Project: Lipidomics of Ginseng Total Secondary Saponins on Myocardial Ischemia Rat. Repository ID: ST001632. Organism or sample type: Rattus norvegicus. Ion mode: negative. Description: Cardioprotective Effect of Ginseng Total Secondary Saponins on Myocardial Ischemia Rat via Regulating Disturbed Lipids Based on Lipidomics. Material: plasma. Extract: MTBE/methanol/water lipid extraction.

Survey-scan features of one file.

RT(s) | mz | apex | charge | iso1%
745 | 955.555 | 8.7e3 | - | -
746 | 762.567 | 8.9e3 | - | -
746 | 830.544 | 4.9e3 | - | -
747 | 740.525 | 1.2e4 | 1 | 48
747 | 406.291 | 6.2e3 | - | -
747 | 949.671 | 5.5e3 | - | -
747 | 879.020 | 4.6e3 | 2 | 172
747 | 878.828 | 4.6e3 | 2 | 88
747 | 878.864 | 4.2e3 | 2 | 64
747 | 878.987 | 4.1e3 | 2 | 173
747 | 879.387 | 3.9e3 | - | -
747 | 879.072 | 3.6e3 | 3 | 103
747 | 878.311 | 3.5e3 | 2 | 148
747 | 879.055 | 3.4e3 | 3 | 113
747 | 879.158 | 3.3e3 | 3 | 216
748 | 555.304 | 1.2e4 | - | -
748 | 962.555 | 1.1e4 | - | -
748 | 917.604 | 1.1e4 | - | -
748 | 879.464 | 5.9e3 | - | -
748 | 879.455 | 5.5e3 | 2 | 53
748 | 878.837 | 4.8e3 | 2 | 84
748 | 878.182 | 4.0e3 | - | -
748 | 878.901 | 3.8e3 | 2 | 106
748 | 879.446 | 3.7e3 | - | -
748 | 878.941 | 3.4e3 | 3 | 88
748 | 878.931 | 3.3e3 | 3 | 90
748 | 879.005 | 3.3e3 | 3 | 122
748 | 878.259 | 3.1e3 | - | -
748 | 878.293 | 3.0e3 | - | -
748 | 878.958 | 3.0e3 | 3 | 139
748 | 879.209 | 2.8e3 | - | -
748 | 879.229 | 2.6e3 | - | -
749 | 936.552 | 8.6e3 | 1 | 49
749 | 1014.568 | 6.2e3 | - | -
749 | 806.547 | 4.8e3 | - | -
750 | 884.564 | 6.8e3 | - | -
752 | 837.551 | 1.1e4 | 1 | 48
752 | 440.304 | 1.1e4 | - | -
753 | 822.572 | 6.8e3 | - | -
753 | 854.068 | 5.2e3 | 3 | 248
753 | 888.537 | 4.7e3 | - | -
753 | 805.615 | 2.8e3 | - | -
754 | 854.974 | 9.4e3 | 3 | 104
754 | 854.260 | 8.8e3 | - | -
754 | 854.235 | 7.3e3 | 1 | 84
754 | 855.073 | 6.8e3 | 3 | 168
754 | 870.579 | 6.3e3 | - | -
754 | 794.574 | 5.6e3 | - | -
754 | 855.912 | 4.2e3 | 3 | 80
754 | 853.757 | 3.4e3 | - | -
755 | 854.879 | 1.2e4 | 2 | 81
755 | 855.433 | 1.1e4 | 1 | 41
755 | 854.868 | 1.1e4 | 3 | 78
755 | 854.991 | 1.1e4 | 3 | 87
755 | 854.887 | 1.1e4 | 2 | 108
755 | 855.724 | 1.0e4 | - | -
755 | 854.947 | 1.0e4 | 3 | 88
755 | 854.895 | 1.0e4 | 2 | 92
755 | 854.244 | 9.9e3 | - | -
755 | 854.964 | 9.7e3 | 3 | 87
755 | 855.742 | 9.4e3 | - | -
755 | 854.955 | 9.3e3 | 3 | 78
755 | 854.938 | 9.3e3 | 3 | 97
755 | 854.279 | 9.1e3 | 1 | 80
755 | 854.208 | 8.9e3 | 1 | 77
755 | 855.336 | 8.4e3 | 3 | 228
755 | 855.008 | 8.4e3 | 3 | 119
755 | 854.912 | 8.2e3 | 3 | 111
755 | 855.018 | 8.2e3 | 3 | 101
755 | 855.142 | 8.0e3 | 3 | 183
755 | 854.223 | 7.9e3 | 1 | 78
755 | 855.176 | 7.8e3 | - | -
755 | 855.273 | 7.8e3 | 3 | 207
755 | 854.167 | 7.6e3 | 1 | 78
755 | 855.203 | 6.8e3 | - | -
755 | 855.134 | 6.6e3 | 3 | 208
755 | 855.838 | 5.7e3 | - | -
755 | 853.963 | 5.6e3 | 3 | 162
755 | 854.125 | 5.3e3 | - | -
755 | 855.857 | 5.1e3 | - | -
755 | 853.992 | 4.5e3 | - | -
755 | 853.720 | 3.2e3 | - | -
755 | 856.409 | 3.1e3 | - | -
756 | 863.567 | 1.0e4 | 1 | 60
756 | 862.598 | 7.9e3 | - | -
756 | 854.044 | 5.7e3 | 3 | 215
756 | 853.929 | 4.5e3 | 3 | 157
756 | 856.388 | 4.1e3 | - | -
757 | 831.156 | 3.7e3 | 3 | 239
758 | 823.564 | 1.0e4 | - | -
758 | 830.337 | 1.0e4 | 2 | 69
758 | 830.289 | 8.7e3 | 2 | 118
758 | 830.305 | 7.8e3 | 2 | 124
758 | 830.313 | 7.6e3 | 2 | 143
758 | 830.255 | 7.4e3 | - | -
758 | 830.938 | 6.2e3 | 2 | 119
758 | 831.850 | 6.0e3 | - | -
758 | 831.022 | 4.5e3 | 3 | 90
758 | 870.605 | 4.3e3 | - | -
758 | 829.931 | 2.8e3 | - | -
759 | 830.346 | 9.1e3 | 2 | 112
759 | 724.530 | 7.9e3 | - | -
759 | 830.329 | 7.7e3 | 2 | 130
759 | 830.879 | 7.5e3 | 2 | 83
759 | 830.895 | 7.0e3 | 2 | 82
759 | 830.295 | 6.4e3 | 2 | 161
759 | 830.206 | 6.0e3 | 1 | 66
759 | 830.116 | 5.9e3 | - | -
759 | 830.196 | 5.4e3 | - | -
759 | 830.124 | 4.7e3 | - | -
759 | 831.420 | 4.6e3 | 3 | 117
759 | 830.996 | 4.6e3 | - | -
759 | 830.056 | 4.4e3 | - | -
759 | 829.948 | 3.4e3 | 3 | 158
759 | 829.684 | 3.3e3 | 3 | 87
760 | 831.717 | 1.1e4 | - | -
760 | 830.803 | 1.1e4 | 1 | 53
760 | 831.502 | 1.1e4 | - | -
760 | 831.733 | 9.6e3 | - | -
760 | 830.870 | 8.9e3 | - | -
760 | 830.321 | 8.8e3 | 2 | 77
760 | 831.710 | 8.0e3 | 1 | 50
760 | 831.453 | 7.4e3 | 3 | 76
760 | 830.920 | 6.7e3 | 2 | 86
760 | 830.229 | 6.5e3 | 1 | 73
760 | 831.742 | 6.0e3 | - | -
760 | 831.004 | 5.8e3 | - | -
760 | 830.931 | 5.7e3 | 2 | 115
760 | 830.189 | 5.3e3 | - | -
760 | 830.988 | 5.2e3 | - | -
760 | 830.971 | 5.0e3 | - | -
760 | 830.963 | 4.7e3 | 2 | 139
760 | 831.835 | 4.6e3 | - | -
760 | 830.081 | 4.2e3 | - | -
761 | 805.561 | 7.2e3 | - | -
761 | 829.840 | 4.3e3 | 3 | 122
762 | 716.525 | 1.1e4 | - | -
762 | 948.596 | 6.4e3 | 1 | 76
762 | 870.580 | 3.8e3 | - | -
762 | 829.644 | 3.0e3 | 2 | 152
763 | 888.552 | 8.1e3 | 1 | 60
763 | 440.304 | 4.4e3 | - | -
764 | 428.309 | 7.8e3 | - | -
764 | 915.572 | 7.8e3 | - | -
764 | 940.570 | 4.6e3 | - | -
764 | 857.552 | 3.1e3 | - | -
764 | 857.535 | 2.9e3 | - | -
765 | 936.596 | 9.4e3 | 1 | 66
765 | 873.671 | 8.8e3 | 1 | 47
765 | 966.569 | 7.5e3 | - | -
765 | 906.584 | 5.7e3 | - | -
765 | 434.304 | 5.6e3 | - | -
765 | 788.545 | 3.7e3 | - | -
765 | 885.603 | 3.5e3 | - | -
766 | 815.629 | 1.1e4 | 1 | 44
766 | 781.571 | 6.2e3 | - | -
766 | 857.657 | 2.7e3 | - | -
767 | 780.569 | 7.3e3 | - | -
767 | 895.617 | 4.8e3 | - | -
767 | 851.567 | 4.2e3 | - | -
767 | 914.570 | 3.8e3 | - | -
767 | 791.581 | 3.8e3 | - | -
768 | 422.304 | 9.9e3 | - | -
768 | 861.598 | 7.3e3 | - | -
768 | 883.602 | 6.3e3 | - | -
768 | 912.550 | 3.0e3 | - | -
768 | 922.640 | 2.1e3 | - | -
769 | 814.597 | 1.0e4 | 1 | 66
769 | 834.579 | 7.9e3 | 1 | 62
769 | 683.173 | 6.5e3 | - | -
769 | 741.498 | 4.9e3 | - | -
770 | 885.550 | 1.2e4 | 1 | 53
770 | 853.577 | 9.8e3 | - | -
770 | 950.674 | 3.4e3 | - | -
771 | 870.625 | 1.1e4 | - | -
771 | 891.597 | 9.3e3 | 1 | 33
771 | 813.539 | 7.3e3 | - | -
771 | 747.566 | 4.2e3 | - | -
773 | 819.616 | 1.1e4 | - | -
773 | 820.620 | 1.1e4 | - | -
773 | 968.584 | 7.7e3 | - | -
773 | 794.572 | 6.1e3 | - | -
774 | 414.822 | 1.2e4 | 2 | 52
774 | 890.567 | 1.1e4 | 1 | 91
774 | 824.575 | 9.4e3 | - | -
774 | 834.593 | 7.7e3 | - | -
774 | 917.589 | 6.3e3 | - | -
774 | 833.648 | 4.5e3 | - | -
774 | 832.387 | 3.2e3 | 3 | 116
774 | 832.363 | 3.0e3 | 3 | 205
775 | 916.228 | 1.2e4 | 1 | 81
775 | 894.206 | 1.0e4 | 1 | 68
775 | 848.596 | 8.9e3 | - | -
775 | 916.570 | 7.4e3 | - | -
775 | 945.204 | 6.3e3 | - | -
775 | 842.630 | 5.8e3 | - | -
775 | 867.189 | 5.4e3 | - | -
775 | 869.184 | 4.2e3 | - | -
775 | 855.377 | 4.2e3 | 2 | 95
775 | 832.811 | 3.3e3 | - | -
775 | 857.001 | 2.9e3 | - | -
775 | 832.342 | 2.8e3 | 2 | 92
776 | 939.622 | 1.1e4 | - | -
776 | 856.702 | 8.2e3 | - | -
776 | 856.719 | 8.1e3 | - | -
776 | 890.629 | 7.8e3 | - | -
776 | 829.601 | 6.9e3 | - | -
776 | 856.799 | 4.9e3 | - | -
776 | 856.772 | 4.4e3 | - | -
776 | 856.836 | 4.0e3 | - | -
776 | 855.921 | 3.9e3 | - | -
776 | 855.867 | 3.9e3 | - | -
776 | 855.404 | 3.5e3 | 2 | 118
776 | 856.082 | 3.4e3 | - | -
776 | 855.319 | 3.0e3 | - | -
776 | 856.063 | 2.8e3 | - | -
776 | 855.930 | 2.6e3 | 2 | 150
776 | 856.053 | 2.1e3 | 3 | 159
776 | 856.905 | 2.1e3 | - | -
777 | 429.312 | 8.0e3 | - | -
777 | 856.754 | 4.2e3 | - | -
777 | 855.968 | 3.7e3 | - | -
778 | 892.645 | 1.2e4 | 1 | 50
778 | 875.614 | 7.6e3 | - | -
778 | 848.631 | 7.4e3 | - | -
778 | 855.431 | 3.9e3 | 3 | 215
778 | 856.017 | 2.6e3 | 2 | 125
778 | 856.140 | 1.8e3 | - | -
779 | 881.676 | 7.6e3 | - | -
779 | 940.641 | 7.4e3 | 1 | 73
780 | 764.561 | 6.0e3 | - | -
780 | 800.627 | 5.4e3 | - | -
781 | 754.577 | 6.9e3 | - | -
781 | 971.663 | 6.9e3 | 1 | 63
781 | 952.628 | 4.4e3 | - | -
781 | 888.593 | 4.0e3 | 1 | 89
781 | 900.627 | 2.4e3 | - | -
782 | 852.657 | 1.1e4 | 1 | 75
782 | 831.663 | 1.1e4 | - | -
782 | 737.558 | 1.0e4 | 1 | 45
782 | 870.563 | 6.5e3 | - | -
782 | 826.643 | 5.4e3 | 1 | 78
782 | 806.649 | 2.1e3 | - | -
783 | 896.639 | 6.9e3 | - | -
783 | 859.683 | 4.9e3 | - | -
783 | 922.655 | 3.6e3 | - | -
783 | 923.582 | 2.8e3 | - | -
783 | 934.655 | 2.7e3 | - | -
783 | 742.501 | 2.2e3 | - | -
784 | 667.141 | 8.6e3 | - | -
784 | 849.670 | 6.6e3 | 1 | 62
784 | 914.609 | 5.6e3 | - | -
784 | 943.674 | 4.4e3 | - | -
784 | 872.579 | 4.0e3 | - | -
784 | 860.599 | 3.4e3 | - | -
784 | 865.657 | 2.5e3 | - | -
784 | 828.580 | 2.0e3 | - | -
784 | 862.537 | 2.0e3 | - | -
784 | 809.601 | 1.4e3 | - | -
785 | 848.579 | 5.7e3 | - | -
785 | 816.613 | 5.4e3 | 1 | 64
785 | 782.599 | 4.8e3 | - | -
785 | 747.567 | 4.6e3 | - | -
785 | 835.642 | 4.1e3 | - | -
785 | 843.560 | 1.9e3 | - | -
786 | 872.638 | 1.1e4 | 1 | 57
786 | 936.632 | 7.8e3 | 1 | 56
786 | 882.671 | 7.2e3 | 1 | 50
786 | 937.663 | 6.2e3 | - | -
786 | 898.655 | 4.6e3 | - | -
786 | 953.621 | 2.8e3 | - | -
787 | 928.640 | 8.9e3 | 1 | 47
787 | 421.835 | 4.2e3 | - | -
787 | 918.610 | 4.1e3 | - | -
787 | 969.607 | 3.0e3 | - | -
787 | 828.568 | 2.2e3 | - | -
787 | 880.611 | 1.6e3 | - | -
787 | 844.713 | 1.5e3 | - | -
788 | 844.693 | 1.4e3 | - | -
790 | 863.553 | 4.7e3 | - | -
790 | 874.596 | 4.4e3 | - | -
790 | 841.571 | 4.0e3 | 1 | 49
790 | 873.581 | 3.1e3 | - | -
790 | 852.578 | 2.1e3 | - | -
790 | 911.589 | 1.1e3 | - | -
791 | 928.624 | 9.4e3 | - | -
791 | 847.566 | 7.0e3 | - | -
791 | 850.609 | 4.3e3 | - | -
791 | 914.554 | 4.2e3 | - | -
791 | 971.603 | 3.9e3 | - | -
792 | 600.390 | 4.3e3 | - | -
794 | 858.022 | 9.2e3 | 2 | 70
794 | 462.831 | 7.3e3 | - | -
794 | 857.925 | 6.1e3 | 3 | 98
794 | 730.576 | 6.1e3 | - | -
794 | 858.095 | 5.9e3 | 3 | 90
794 | 858.512 | 5.4e3 | 3 | 85
794 | 858.059 | 4.5e3 | - | -
794 | 858.415 | 4.4e3 | 2 | 123
794 | 858.196 | 4.0e3 | 3 | 180
794 | 858.965 | 3.5e3 | - | -
795 | 857.915 | 9.5e3 | 2 | 69
795 | 857.935 | 8.6e3 | 2 | 69
795 | 858.050 | 7.9e3 | 2 | 143
795 | 857.198 | 7.0e3 | 3 | 170
795 | 857.975 | 6.7e3 | 2 | 107
795 | 858.077 | 6.7e3 | 2 | 167
795 | 857.386 | 6.6e3 | 2 | 162
795 | 857.964 | 6.5e3 | 3 | 84
795 | 857.291 | 6.3e3 | 1 | 87
795 | 858.184 | 6.3e3 | 3 | 136
795 | 857.945 | 6.1e3 | 2 | 102
795 | 857.993 | 6.0e3 | 2 | 97
795 | 857.320 | 6.0e3 | 1 | 77
795 | 858.494 | 5.8e3 | 3 | 99
795 | 858.042 | 5.5e3 | 3 | 86
795 | 858.118 | 5.5e3 | 3 | 100
795 | 858.825 | 5.4e3 | - | -
795 | 858.229 | 5.4e3 | 3 | 156
795 | 858.980 | 5.3e3 | - | -
795 | 858.105 | 5.3e3 | 3 | 113
795 | 858.268 | 4.7e3 | - | -
795 | 857.332 | 4.6e3 | 1 | 87
795 | 863.686 | 4.3e3 | - | -
795 | 858.277 | 4.2e3 | - | -
795 | 857.277 | 3.9e3 | - | -
795 | 858.069 | 3.7e3 | 3 | 122
795 | 857.245 | 3.6e3 | - | -
795 | 859.494 | 3.2e3 | - | -
795 | 857.063 | 2.9e3 | 3 | 215
795 | 857.144 | 2.8e3 | - | -
796 | 797.654 | 9.9e3 | - | -
796 | 762.515 | 7.7e3 | - | -
796 | 857.348 | 7.1e3 | 2 | 130
796 | 857.305 | 6.8e3 | - | -
796 | 857.371 | 6.0e3 | 2 | 158
796 | 857.207 | 5.6e3 | 3 | 215
796 | 858.842 | 5.2e3 | - | -
796 | 901.702 | 4.9e3 | - | -
796 | 858.033 | 4.8e3 | 3 | 108
796 | 857.233 | 4.2e3 | - | -
796 | 857.266 | 3.7e3 | - | -
796 | 857.255 | 3.5e3 | - | -
796 | 857.111 | 3.5e3 | - | -
796 | 415.836 | 3.5e3 | - | -
796 | 857.077 | 2.5e3 | 3 | 240
797 | 915.616 | 9.4e3 | - | -
797 | 858.086 | 4.7e3 | 3 | 141
797 | 858.220 | 3.6e3 | 3 | 240
797 | 857.014 | 3.1e3 | 3 | 212
798 | 943.638 | 4.0e3 | - | -
798 | 857.161 | 3.4e3 | 3 | 245
798 | 952.178 | 9.1e3 | 1 | 90
798 | 1019.225 | 8.5e3 | 1 | 91
798 | 967.637 | 7.8e3 | - | -
798 | 889.619 | 7.7e3 | - | -
798 | 951.678 | 4.1e3 | - | -
798 | 847.600 | 1.7e3 | - | -
799 | 941.207 | 7.1e3 | 1 | 82
799 | 983.624 | 6.4e3 | 1 | 73
799 | 769.624 | 6.2e3 | - | -
799 | 729.616 | 4.8e3 | - | -
800 | 943.659 | 8.1e3 | - | -
800 | 896.645 | 6.6e3 | - | -
800 | 932.627 | 4.6e3 | - | -
801 | 924.671 | 1.0e4 | - | -
801 | 831.595 | 4.9e3 | - | -
801 | 922.660 | 4.6e3 | - | -
801 | 627.409 | 4.4e3 | - | -
801 | 875.598 | 4.2e3 | - | -
801 | 906.609 | 3.9e3 | - | -
801 | 1061.639 | 3.8e3 | - | -
801 | 905.607 | 3.0e3 | - | -
803 | 927.683 | 7.4e3 | 1 | 54
803 | 829.560 | 4.9e3 | - | -
803 | 874.593 | 4.4e3 | - | -
803 | 871.660 | 2.3e3 | - | -
804 | 922.691 | 1.0e4 | - | -
804 | 600.390 | 6.0e3 | - | -
804 | 854.577 | 5.3e3 | - | -
804 | 729.412 | 3.9e3 | - | -
804 | 878.592 | 3.8e3 | - | -
805 | 861.662 | 8.4e3 | - | -
805 | 920.626 | 7.8e3 | - | -
805 | 906.635 | 6.0e3 | - | -
805 | 791.491 | 5.3e3 | - | -
805 | 876.613 | 5.2e3 | 1 | 51
805 | 939.642 | 4.9e3 | - | -
805 | 851.563 | 3.0e3 | - | -
806 | 456.831 | 7.7e3 | - | -
806 | 952.674 | 6.8e3 | 1 | 74
806 | 435.845 | 6.1e3 | 2 | 64
806 | 1049.639 | 5.9e3 | 1 | 65
806 | 846.777 | 5.4e3 | - | -
806 | 785.655 | 4.7e3 | - | -
806 | 846.708 | 4.7e3 | - | -
806 | 894.610 | 3.4e3 | - | -
806 | 845.347 | 3.4e3 | 2 | 92
806 | 845.943 | 3.3e3 | 1 | 61
806 | 846.795 | 3.3e3 | - | -
